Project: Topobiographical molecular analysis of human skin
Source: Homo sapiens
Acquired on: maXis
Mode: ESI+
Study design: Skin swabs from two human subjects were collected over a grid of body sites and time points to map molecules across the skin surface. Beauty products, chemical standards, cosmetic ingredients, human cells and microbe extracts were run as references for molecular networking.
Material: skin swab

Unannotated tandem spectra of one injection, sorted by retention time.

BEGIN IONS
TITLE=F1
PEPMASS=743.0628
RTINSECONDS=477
115.1112 136
117.0900 124
159.1376 160
173.1515 456
175.1315 144
231.1926 212
233.1729 164
243.1722 124
270.2212 100
289.2410 124
366.2926 104
487.3136 104
529.2736 104
743.0556 999
END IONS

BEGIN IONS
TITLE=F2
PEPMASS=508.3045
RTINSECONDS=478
177.1147 49
183.2095 44
186.1193 55
216.8581 44
244.2229 67
373.9175 42
406.3674 47
427.0973 44
427.3373 999
428.3420 282
429.3464 133
430.3521 60
485.7962 47
496.8781 44
END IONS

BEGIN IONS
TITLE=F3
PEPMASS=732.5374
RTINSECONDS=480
115.1109 418
117.0898 457
173.1531 410
175.1327 457
204.1589 186
231.1928 333
233.1708 287
291.2188 287
349.2584 186
407.2961 287
571.1959 170
729.5711 209
730.4907 170
732.5296 999
END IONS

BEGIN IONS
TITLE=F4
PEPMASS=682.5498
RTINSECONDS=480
109.0981 40
133.0867 97
163.0565 35
173.0164 38
177.1109 89
327.7762 35
337.1039 68
339.3292 49
365.1341 104
366.1383 98
665.5213 419
666.5226 131
667.5215 35
682.5457 999
END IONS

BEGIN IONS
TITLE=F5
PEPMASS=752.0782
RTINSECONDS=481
115.0754 39
115.1093 142
117.0913 59
133.0840 45
173.1526 128
174.1572 55
175.1313 40
231.1942 112
233.1688 100
269.7215 39
365.1315 53
743.0515 67
743.5764 77
752.0742 999
END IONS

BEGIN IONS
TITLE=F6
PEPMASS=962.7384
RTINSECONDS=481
99.0846 76
151.1129 72
173.1518 117
174.1480 83
196.0899 72
227.2001 79
305.1303 76
311.2883 91
347.2814 121
365.8689 79
386.7865 98
755.6742 79
960.6879 87
962.7303 999
END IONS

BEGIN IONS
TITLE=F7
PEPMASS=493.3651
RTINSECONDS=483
115.1102 318
117.0916 247
173.1515 531
214.1537 273
231.1953 247
243.1740 322
272.2030 243
273.1783 165
481.8699 468
482.3696 434
484.3468 722
484.8477 531
485.3436 183
493.3634 999
END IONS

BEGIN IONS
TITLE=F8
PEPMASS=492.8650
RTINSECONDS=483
115.1117 285
173.1535 346
214.1535 203
231.1925 253
243.1748 260
269.7151 195
481.8698 585
482.3683 388
482.8718 179
484.3469 820
484.8474 470
490.3822 263
490.8889 195
492.8593 999
END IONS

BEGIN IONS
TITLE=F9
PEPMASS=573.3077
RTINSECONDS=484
107.0066 82
111.1154 68
203.0438 68
212.9759 75
245.0751 78
266.0996 71
283.1767 71
327.2293 75
379.7571 71
469.3309 146
469.3496 100
493.4080 135
494.4434 199
573.3050 999
END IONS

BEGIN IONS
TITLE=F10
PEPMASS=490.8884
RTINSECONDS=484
115.1104 231
173.1513 775
214.1553 208
231.1935 261
243.1738 236
269.7179 238
298.7428 208
481.8707 964
482.3721 913
482.8740 376
484.3473 999
484.8524 546
485.3531 261
490.8871 252
END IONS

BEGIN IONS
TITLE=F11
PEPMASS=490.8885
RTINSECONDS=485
115.1107 388
117.0892 205
173.1527 508
214.1544 279
243.1751 346
269.7188 205
298.7433 211
481.8714 920
482.3725 799
482.8769 357
484.3493 999
484.8483 505
485.3501 197
490.8885 292
END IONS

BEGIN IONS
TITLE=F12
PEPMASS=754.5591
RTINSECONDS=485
101.0946 51
115.1106 116
117.0895 54
173.1541 149
175.1276 54
231.1944 55
233.1746 91
743.0486 75
743.5543 47
745.5318 46
751.5726 853
752.0745 999
752.5752 483
754.5510 733
END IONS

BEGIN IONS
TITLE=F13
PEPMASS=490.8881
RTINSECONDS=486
115.1105 202
173.1526 453
214.1525 137
231.1931 222
243.1743 143
269.7156 325
272.1941 126
299.2397 96
481.8690 999
482.3709 532
482.8694 202
484.3459 680
484.8519 522
490.8829 215
END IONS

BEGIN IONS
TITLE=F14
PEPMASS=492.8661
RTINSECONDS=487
115.1107 215
173.1514 435
214.1533 238
243.1751 217
272.1942 174
301.2161 148
481.8704 525
482.3693 342
484.3478 595
484.8452 254
485.3469 142
490.3837 142
490.8880 198
492.8618 999
END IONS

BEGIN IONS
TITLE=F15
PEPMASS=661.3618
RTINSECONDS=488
111.0401 52
142.9351 66
195.0631 66
224.1562 72
252.1536 59
361.2645 68
467.3801 55
508.4278 55
538.4503 63
541.4021 245
542.4156 63
557.4040 74
616.4509 125
661.3557 999
END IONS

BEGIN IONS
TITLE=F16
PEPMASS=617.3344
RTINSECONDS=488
142.9403 101
235.0703 69
318.1937 72
493.3338 75
513.3575 110
537.4306 159
538.4581 118
540.4686 98
544.3581 75
563.8922 66
566.8941 75
567.3960 66
572.4213 104
617.3298 999
END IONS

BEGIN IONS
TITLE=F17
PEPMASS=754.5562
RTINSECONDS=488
115.1101 122
117.0902 111
173.1534 162
175.1319 47
231.1942 95
233.1723 43
617.3264 55
743.5611 109
751.5727 930
752.0737 999
752.1516 58
752.1715 41
752.5767 502
754.5524 538
END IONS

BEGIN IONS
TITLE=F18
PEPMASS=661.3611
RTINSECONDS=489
142.9422 20
195.0537 18
221.0785 20
237.0732 25
265.1023 34
295.6872 18
324.3015 17
405.3040 18
538.4708 26
541.4102 95
542.4089 66
557.3995 19
581.3987 23
661.3569 999
END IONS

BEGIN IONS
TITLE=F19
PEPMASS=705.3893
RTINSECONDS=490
142.9330 46
243.1154 43
311.1439 43
317.2547 44
323.2783 43
365.1357 148
366.1394 83
367.1418 65
525.3007 46
585.4324 346
586.4370 87
601.4376 43
628.5120 48
705.3815 999
END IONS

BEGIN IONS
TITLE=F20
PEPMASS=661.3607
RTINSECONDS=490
142.9389 39
239.0864 33
265.0985 28
283.1077 31
310.1343 26
361.2687 41
541.4096 111
542.4063 39
543.3997 28
581.3968 31
581.4645 31
582.4886 44
583.4963 45
661.3581 999
END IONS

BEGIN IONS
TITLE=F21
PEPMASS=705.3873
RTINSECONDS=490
142.9341 35
205.1457 33
345.2038 27
365.1314 69
366.1347 40
409.3107 28
497.1045 32
585.4352 299
586.4340 65
601.4283 49
605.4434 42
617.3358 42
626.5141 31
705.3823 999
END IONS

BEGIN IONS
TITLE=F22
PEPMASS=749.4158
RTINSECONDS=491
115.1099 207
173.1509 568
231.1931 123
243.1728 188
269.7193 226
270.2196 118
327.7571 183
347.2720 135
629.4648 279
630.4626 193
649.4727 135
743.0673 274
743.5634 262
749.4066 999
END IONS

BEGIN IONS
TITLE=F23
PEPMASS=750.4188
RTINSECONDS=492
115.1100 202
117.0905 289
173.1519 675
185.1362 167
231.1931 268
269.7166 247
289.2379 191
298.7387 470
327.7729 209
629.4581 895
630.4598 470
631.4576 317
743.0578 317
750.4100 999
END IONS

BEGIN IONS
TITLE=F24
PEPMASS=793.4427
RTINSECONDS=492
221.0741 60
343.3079 45
465.3063 45
662.0179 43
670.5437 73
673.4860 187
674.4887 142
691.4835 47
692.4987 84
693.5487 41
705.3874 54
706.3785 66
707.3909 43
793.4360 999
END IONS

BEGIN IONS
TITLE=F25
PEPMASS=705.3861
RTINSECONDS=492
142.9404 25
195.0626 21
239.0851 23
243.1177 22
283.1056 34
309.1204 32
361.2751 22
365.1357 115
585.4310 254
586.4346 40
587.4386 28
604.4437 41
605.4427 34
705.3840 999
END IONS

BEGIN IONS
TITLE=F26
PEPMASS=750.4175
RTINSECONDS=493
115.1089 151
117.0889 158
173.1532 529
231.1952 149
233.1708 147
243.1757 186
269.7177 397
270.2183 163
272.1937 167
298.7361 142
629.4591 999
630.4605 383
743.5651 190
750.4114 997
END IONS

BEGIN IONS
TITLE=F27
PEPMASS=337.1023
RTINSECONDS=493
148.0587 55
290.0813 53
337.1038 999
END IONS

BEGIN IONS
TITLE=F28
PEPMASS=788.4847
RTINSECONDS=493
126.0867 46
254.2381 55
647.4830 77
673.4875 143
687.5398 66
691.4968 999
692.4946 574
693.5029 107
694.4985 86
705.3749 127
706.3785 73
707.4739 75
713.5496 73
786.5732 50
END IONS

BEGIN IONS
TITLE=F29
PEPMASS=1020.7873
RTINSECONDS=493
115.0775 67
173.1512 45
231.1940 75
310.2743 51
347.2795 51
366.2986 53
561.8491 61
661.3506 45
719.5581 51
733.9490 53
743.3130 56
837.4645 43
1016.7590 51
1020.7794 999
END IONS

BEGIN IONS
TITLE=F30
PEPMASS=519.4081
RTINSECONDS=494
115.1105 153
173.1512 326
175.1332 141
177.0965 131
231.1924 166
243.1751 131
269.7234 223
289.2365 205
510.8872 999
511.3946 678
511.8999 146
513.3709 344
513.8674 218
519.4009 532
END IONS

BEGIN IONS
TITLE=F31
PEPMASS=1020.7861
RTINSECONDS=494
115.1108 80
116.1120 43
173.1503 44
231.1960 63
289.2406 54
337.1064 46
347.2828 52
349.2564 46
749.3997 52
750.4091 54
828.0673 48
928.5913 48
929.6169 57
1020.7748 999
END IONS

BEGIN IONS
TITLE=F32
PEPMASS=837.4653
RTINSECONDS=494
231.0997 36
705.3792 42
714.5573 48
717.5095 263
718.5194 79
719.5059 55
735.5247 49
736.5225 119
737.5326 49
749.4069 90
750.4010 34
757.5994 44
835.6254 48
837.4590 999
END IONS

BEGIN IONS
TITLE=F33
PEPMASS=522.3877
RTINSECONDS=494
115.1112 346
173.1522 611
214.1553 294
233.1714 327
330.2425 284
510.8907 824
511.3898 587
511.8961 350
513.3662 999
513.8668 403
519.4045 937
519.9043 526
520.4059 294
522.3842 805
END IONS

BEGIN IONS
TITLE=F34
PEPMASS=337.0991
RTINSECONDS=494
106.0339 50
165.9352 50
180.9265 68
186.8142 55
293.1095 63
335.1803 108
337.1024 999
END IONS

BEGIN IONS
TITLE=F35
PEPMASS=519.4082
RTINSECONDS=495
115.1117 204
117.0907 114
173.1524 535
231.1946 101
233.1732 91
269.7179 197
289.2327 97
298.7396 183
510.8908 999
511.3920 595
511.8927 223
513.3698 409
513.8700 188
519.4044 629
END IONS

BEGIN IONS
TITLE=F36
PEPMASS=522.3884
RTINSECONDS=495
115.1095 210
117.0892 188
173.1526 392
214.1550 186
301.2167 174
510.8924 622
511.3930 555
511.8939 330
513.3669 526
513.8688 445
514.3719 167
519.4062 208
519.9045 390
522.3807 999
END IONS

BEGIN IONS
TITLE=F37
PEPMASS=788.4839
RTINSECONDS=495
173.1498 62
174.1218 62
287.1598 62
299.2928 59
594.3424 62
664.4357 77
673.4781 119
687.5482 72
691.3281 62
691.4958 999
692.4955 529
693.5015 132
705.3818 101
786.6095 111
END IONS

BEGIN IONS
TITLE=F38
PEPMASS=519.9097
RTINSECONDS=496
115.1107 204
173.1525 525
214.1535 107
231.1939 178
243.1742 146
269.7184 191
272.1945 120
298.7397 94
510.8914 999
511.3929 641
511.8938 312
513.3701 367
513.8727 250
519.9047 392
END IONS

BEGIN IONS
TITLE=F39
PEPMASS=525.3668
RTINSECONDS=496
115.1111 159
173.1510 280
174.1546 84
185.1328 93
214.1547 132
243.1765 100
513.3653 354
513.8710 480
514.3651 119
521.8839 443
522.3824 999
522.8871 641
523.3839 171
525.3645 321
END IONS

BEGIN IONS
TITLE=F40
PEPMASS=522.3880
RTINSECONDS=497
115.1107 188
173.1524 410
214.1539 157
231.1942 185
243.1751 197
510.8922 622
511.3916 558
511.8928 275
513.3677 412
513.8702 316
519.4048 356
519.9049 366
520.4070 222
522.3835 999
END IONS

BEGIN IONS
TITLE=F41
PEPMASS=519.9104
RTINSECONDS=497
115.1097 268
173.1521 469
214.1538 141
231.1946 173
243.1741 197
269.7170 158
272.1942 128
298.7365 159
510.8900 999
511.3918 702
511.8940 343
513.3679 591
513.8707 229
519.9059 646
END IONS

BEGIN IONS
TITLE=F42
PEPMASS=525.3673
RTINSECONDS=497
115.1104 142
173.1503 253
214.1530 181
243.1759 114
301.2151 124
513.3690 229
513.8717 498
514.3712 353
514.8731 148
521.8824 437
522.3845 999
522.8850 583
523.3856 200
525.3623 423
END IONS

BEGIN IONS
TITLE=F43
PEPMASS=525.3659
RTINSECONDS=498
115.1108 249
173.1528 282
185.1340 151
214.1544 209
231.1947 153
272.1955 148
513.3671 299
513.8680 487
514.3707 221
521.8810 687
522.3828 999
522.8840 884
523.3862 146
525.3625 470
END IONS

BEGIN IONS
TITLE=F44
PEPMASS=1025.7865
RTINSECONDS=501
126.0687 104
145.0621 104
173.1516 109
231.1330 114
238.9295 129
252.8925 94
375.2719 99
454.7560 109
1004.7490 114
1020.7689 277
1021.7766 915
1022.7780 999
1023.7148 435
1023.7914 138
END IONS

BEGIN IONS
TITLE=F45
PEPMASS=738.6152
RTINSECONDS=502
115.1110 92
117.0886 95
145.1213 999
146.1244 95
217.1776 346
289.2353 250
290.2380 82
361.2926 71
433.3513 118
565.8679 44
650.5486 44
721.5801 92
722.5890 94
738.6154 145
END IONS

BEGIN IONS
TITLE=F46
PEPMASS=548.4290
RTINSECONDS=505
115.1095 145
117.0898 157
173.1514 208
214.1583 72
231.1912 125
233.1733 157
269.7134 129
272.2032 95
539.9145 616
540.4117 339
540.9155 171
542.3937 180
542.8866 108
548.4255 999
END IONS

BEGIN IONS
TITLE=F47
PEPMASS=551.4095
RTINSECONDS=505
117.0923 149
173.1525 158
231.1976 307
233.1748 348
298.7431 163
405.3099 144
539.9146 478
540.4108 771
542.3855 376
542.8860 297
548.4214 386
548.9199 999
549.4312 502
551.4061 855
END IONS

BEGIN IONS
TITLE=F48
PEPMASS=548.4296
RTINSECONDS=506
115.1098 80
117.0908 72
173.1528 268
231.1965 173
269.7175 108
270.2228 122
291.2088 66
298.7344 107
539.9113 837
540.4110 536
540.9157 176
542.3886 255
542.8879 101
548.4257 999
END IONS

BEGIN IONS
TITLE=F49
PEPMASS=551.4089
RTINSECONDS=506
115.1101 247
173.1533 232
174.1558 160
231.1935 258
233.1750 205
539.9124 502
540.4131 609
540.9106 419
542.3876 348
542.8890 326
548.4230 568
548.9250 816
549.4268 321
551.4045 999
END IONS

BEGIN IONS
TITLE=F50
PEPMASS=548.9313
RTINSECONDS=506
115.1106 183
117.0905 130
173.1515 279
231.1934 103
233.1744 109
269.7182 150
298.7379 123
539.9107 999
540.4126 789
540.9151 357
541.4149 159
542.3888 390
542.8881 290
548.9266 972
END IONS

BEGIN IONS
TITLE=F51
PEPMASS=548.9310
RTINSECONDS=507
115.1111 176
173.1518 285
214.1537 98
231.1940 115
243.1714 73
269.7166 123
298.7374 144
327.7589 74
539.9119 999
540.4140 467
540.9150 218
542.3887 263
542.8911 243
548.9269 980
END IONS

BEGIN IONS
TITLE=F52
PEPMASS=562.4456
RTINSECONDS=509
173.1511 255
234.1806 77
251.1817 92
347.2725 146
542.8799 100
550.8820 109
551.8763 115
553.9246 223
554.4274 112
558.8885 209
559.3711 86
559.8943 218
560.3738 123
562.4417 999
END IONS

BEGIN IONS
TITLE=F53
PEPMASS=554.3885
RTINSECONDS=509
115.1106 90
173.1523 179
243.1753 97
272.1947 85
272.6955 106
542.3893 144
542.8914 387
543.3930 172
543.8951 101
550.9014 555
551.4033 999
551.9066 816
552.4062 271
554.3834 465
END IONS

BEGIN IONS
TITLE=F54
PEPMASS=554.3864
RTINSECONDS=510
173.1541 188
185.1320 80
214.1532 89
231.1930 117
243.1734 122
301.2180 93
542.3929 200
542.8914 157
543.3943 212
550.9059 654
551.4063 999
551.9077 703
552.4089 237
554.3860 464
END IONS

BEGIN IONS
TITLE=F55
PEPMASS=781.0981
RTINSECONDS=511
115.1096 136
117.0895 388
157.1177 126
173.1517 197
174.1402 126
174.1600 121
202.9590 131
214.1382 121
365.0899 126
365.1279 146
446.7158 131
487.3258 161
553.3909 182
781.0953 999
END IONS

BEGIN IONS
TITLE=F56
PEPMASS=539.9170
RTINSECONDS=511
115.1103 427
173.1522 999
175.1312 155
214.1542 238
231.1946 303
233.1743 216
243.1741 278
269.7166 303
270.2215 141
272.1967 198
298.7408 224
327.7617 225
347.2822 135
539.9119 673
END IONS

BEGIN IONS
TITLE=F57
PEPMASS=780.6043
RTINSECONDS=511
117.0879 150
157.1214 82
173.1537 163
231.1949 91
354.8528 82
365.1350 85
486.3216 88
553.3954 85
560.6913 91
772.5786 150
775.2129 78
778.2584 78
778.3342 78
780.5945 999
END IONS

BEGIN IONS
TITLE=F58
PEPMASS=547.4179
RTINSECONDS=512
115.1114 146
117.0910 131
173.1531 327
233.1709 88
269.7184 163
289.2354 107
298.7411 176
299.2380 97
539.9131 999
540.4156 602
540.9152 290
541.4172 132
542.3907 225
542.8887 110
END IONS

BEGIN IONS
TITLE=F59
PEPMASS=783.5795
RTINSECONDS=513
115.0710 76
115.1107 118
117.0885 150
173.1531 258
176.1342 73
185.1331 73
313.1945 99
429.2920 121
708.3060 76
769.7953 80
780.5928 830
781.0932 989
781.5922 617
783.5732 999
END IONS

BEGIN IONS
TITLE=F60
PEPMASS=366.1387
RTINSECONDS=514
129.9896 151
145.0237 110
164.9097 134
167.1024 116
183.8828 110
189.1611 110
283.1541 110
366.1398 999
END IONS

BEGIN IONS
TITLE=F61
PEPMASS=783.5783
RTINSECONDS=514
115.1099 77
117.0891 46
173.1528 130
231.1919 58
233.1735 67
772.5593 47
780.5929 874
781.0953 999
781.4034 43
781.5991 506
783.5718 369
END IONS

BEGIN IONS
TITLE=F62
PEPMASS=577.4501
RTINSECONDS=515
115.0775 75
117.0901 106
173.1514 123
231.1921 106
233.1745 90
269.7166 92
299.2480 58
327.7618 79
568.9319 313
569.4374 292
569.9391 123
571.4093 96
575.3928 65
577.4479 999
END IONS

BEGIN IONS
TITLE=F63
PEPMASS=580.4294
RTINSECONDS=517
115.1123 88
173.1512 197
231.1945 70
269.7182 91
298.7364 92
568.9332 327
569.4351 319
569.9355 164
571.4124 210
571.9099 149
577.4453 732
577.9469 999
578.4498 416
580.4254 791
END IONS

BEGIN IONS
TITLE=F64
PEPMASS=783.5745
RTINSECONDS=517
115.1110 138
117.0914 51
173.1527 107
174.1541 90
175.1314 46
185.1335 54
233.1740 61
369.2565 40
772.0686 48
773.0801 54
780.5934 999
781.0973 718
781.5959 308
783.5743 565
END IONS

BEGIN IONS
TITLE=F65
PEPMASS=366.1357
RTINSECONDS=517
243.0961 68
244.1007 137
249.0597 105
348.0542 100
363.8335 126
366.1367 999
END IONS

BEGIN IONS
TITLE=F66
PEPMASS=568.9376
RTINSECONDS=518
115.1102 303
117.0898 369
173.1514 567
214.1517 188
231.1950 269
233.1741 167
251.1853 154
269.7197 384
289.2361 162
291.2173 160
298.7421 282
299.2391 133
301.2158 133
568.9323 999
END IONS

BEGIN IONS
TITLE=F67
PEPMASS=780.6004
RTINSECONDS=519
115.0753 31
115.1115 70
117.0894 53
173.1523 203
175.1271 33
231.1945 67
233.1745 30
234.1779 34
291.2091 40
371.2382 34
772.0782 36
773.0864 41
774.5447 31
780.5917 999
END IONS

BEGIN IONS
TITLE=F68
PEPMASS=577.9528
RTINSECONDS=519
115.1111 118
117.0903 69
173.1520 195
231.1932 84
269.7187 70
298.7400 70
299.2419 50
568.9332 607
569.4352 395
569.9365 139
570.4396 53
571.4105 194
571.9124 108
577.9489 999
END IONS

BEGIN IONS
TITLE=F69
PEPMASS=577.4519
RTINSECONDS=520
115.1109 67
117.0897 59
173.1523 164
231.1944 61
233.1736 37
269.7197 55
298.7391 50
568.9336 438
569.4355 280
569.9359 104
571.4121 111
571.9127 57
572.4113 34
577.4467 999
END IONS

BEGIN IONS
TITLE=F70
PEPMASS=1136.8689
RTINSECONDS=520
115.1103 28
173.1498 36
174.1558 34
215.1633 21
242.8702 21
249.1975 21
389.2850 21
454.7859 21
464.3671 23
1064.6803 21
1091.9108 22
1119.8513 29
1120.8395 31
1136.8616 999
END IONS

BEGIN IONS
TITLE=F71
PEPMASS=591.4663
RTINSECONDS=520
115.1139 66
173.1520 59
338.1066 81
426.1939 76
579.8953 70
582.9520 187
583.4539 182
583.9460 87
587.9106 91
588.4177 97
588.9133 197
589.4142 78
589.8862 89
591.4625 999
END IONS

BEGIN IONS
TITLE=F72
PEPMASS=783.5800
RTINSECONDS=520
115.1107 143
117.0898 101
173.1517 142
231.1936 104
233.1739 53
291.2187 43
429.2800 50
772.0791 66
780.5942 975
781.0959 999
781.5956 486
783.5742 747
END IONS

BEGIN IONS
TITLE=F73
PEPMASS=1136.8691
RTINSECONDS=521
99.0766 16
115.1104 44
117.0898 27
173.1537 47
184.8979 21
231.1913 64
234.2019 16
249.2067 16
289.2294 26
290.2436 16
1058.3054 16
1119.8459 30
1121.8088 19
1136.8610 999
END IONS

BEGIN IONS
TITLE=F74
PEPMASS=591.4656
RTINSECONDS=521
115.1123 62
173.1532 127
231.1942 64
280.1758 55
579.3948 47
580.4133 82
582.9507 177
583.4550 84
583.9495 50
587.9269 58
588.4125 240
588.9221 118
589.3992 95
591.4604 999
END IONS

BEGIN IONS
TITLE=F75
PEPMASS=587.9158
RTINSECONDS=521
115.1094 242
117.0902 242
173.1515 160
174.1478 121
280.1921 131
365.1400 170
579.4000 267
579.9068 519
580.3940 170
582.9376 330
583.4473 213
583.9053 131
584.4095 209
587.9105 999
END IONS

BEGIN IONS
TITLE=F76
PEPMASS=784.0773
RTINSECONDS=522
115.1107 142
117.0885 182
118.0934 45
173.1517 211
175.1319 67
231.1938 128
233.1760 63
269.7197 47
289.2354 63
780.5930 810
781.0933 999
781.5975 788
782.0981 372
784.0721 471
END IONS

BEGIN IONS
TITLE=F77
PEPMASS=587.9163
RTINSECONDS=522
173.1508 120
231.1922 82
251.1503 149
280.6955 89
365.1404 89
420.8565 82
579.3962 152
579.8993 243
580.3971 89
580.9037 82
582.9438 107
583.4475 95
584.4133 152
587.9124 999
END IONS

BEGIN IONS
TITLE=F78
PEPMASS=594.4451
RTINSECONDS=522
115.1091 302
173.1556 216
175.1288 108
227.1987 112
568.9098 130
568.9395 123
582.9470 280
583.4509 291
590.8876 216
591.3996 134
591.4633 999
591.9627 991
592.4659 797
594.4393 887
END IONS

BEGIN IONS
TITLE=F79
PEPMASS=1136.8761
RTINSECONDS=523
115.1117 41
117.0886 27
231.1937 38
261.0771 26
272.9474 26
289.2314 55
291.2577 26
349.2569 29
379.9935 34
582.4116 27
768.8536 27
911.3498 27
1119.8182 38
1136.8605 999
END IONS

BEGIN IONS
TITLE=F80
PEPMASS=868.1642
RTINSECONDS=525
115.1103 452
173.1525 857
233.1743 297
235.1830 321
252.8896 286
266.2164 274
268.9222 262
338.0931 286
350.2496 297
583.4052 262
613.4798 274
774.5590 286
859.6297 357
868.1554 999
END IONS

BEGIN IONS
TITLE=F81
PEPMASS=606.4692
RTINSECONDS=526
117.0914 76
173.1526 150
231.1942 89
261.1920 73
291.2161 66
298.7328 71
328.2722 68
414.8104 71
597.9553 105
598.4491 189
598.9395 94
600.4431 212
600.9406 110
606.4677 999
END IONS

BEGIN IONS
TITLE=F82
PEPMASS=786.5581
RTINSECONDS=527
173.1514 99
782.5911 98
783.0712 788
783.5710 999
784.0739 658
784.5730 295
786.5516 300
END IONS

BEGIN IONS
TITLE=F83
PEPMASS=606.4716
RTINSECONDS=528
117.0917 39
173.1499 91
231.1925 35
233.1778 54
269.7158 39
298.7372 62
337.1001 34
597.9539 274
598.4518 190
598.9574 98
600.4295 69
600.9319 53
601.4327 49
606.4666 999
END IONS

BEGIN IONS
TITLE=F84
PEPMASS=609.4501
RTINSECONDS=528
173.1535 310
231.1943 111
269.7132 111
272.1946 168
597.9506 171
598.4525 179
598.9550 135
600.4313 228
600.9212 109
601.4316 116
606.4645 826
606.9656 683
607.4678 399
609.4449 999
END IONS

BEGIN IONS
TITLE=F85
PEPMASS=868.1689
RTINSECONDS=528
115.0773 314
115.1114 256
117.0875 929
173.1511 999
175.1316 395
203.1284 314
227.0762 279
233.1756 348
289.2351 314
366.1496 256
407.2874 267
606.4225 302
675.4608 360
786.0448 314
END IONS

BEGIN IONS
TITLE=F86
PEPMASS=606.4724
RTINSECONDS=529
115.1111 54
117.0904 62
173.1533 65
231.1916 49
241.1961 32
298.7379 28
327.7584 39
356.7875 24
597.9540 220
598.4557 143
598.9590 78
600.4310 47
600.9341 22
606.4677 999
END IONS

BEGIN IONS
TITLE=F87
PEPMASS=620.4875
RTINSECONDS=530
117.0885 121
173.1561 89
174.1574 84
291.7328 66
338.2247 73
463.8319 66
471.3900 73
600.9282 73
611.9667 113
612.4658 92
617.4359 223
617.9364 102
618.4278 89
620.4833 999
END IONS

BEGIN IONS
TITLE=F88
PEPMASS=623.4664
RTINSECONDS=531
117.0893 86
173.1532 140
231.1967 72
597.9614 68
598.9526 64
600.4407 68
612.4631 89
612.9660 64
620.4019 76
620.4825 651
620.9865 999
621.0708 91
621.4852 608
623.4630 404
END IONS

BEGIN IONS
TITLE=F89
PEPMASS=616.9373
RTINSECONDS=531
115.1061 513
117.0880 361
173.1521 999
251.1693 430
338.2267 347
504.3648 388
530.9884 375
598.4741 500
608.4214 888
608.9116 735
611.9639 582
612.4731 860
613.4249 707
613.9316 375
END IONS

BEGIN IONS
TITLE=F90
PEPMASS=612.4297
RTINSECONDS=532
115.1110 78
117.0904 50
173.1523 78
214.1537 76
243.1768 71
272.1959 59
600.4302 84
600.9337 106
601.4310 72
608.9444 651
609.4468 999
609.9482 567
610.4504 176
612.4267 400
END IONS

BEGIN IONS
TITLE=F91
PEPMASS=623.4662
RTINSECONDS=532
173.1520 77
231.1937 110
347.2758 85
611.9752 153
612.4703 131
612.9773 139
613.4597 89
619.9050 195
620.4097 141
620.4833 825
620.9064 91
620.9838 999
621.4877 647
623.4686 790
END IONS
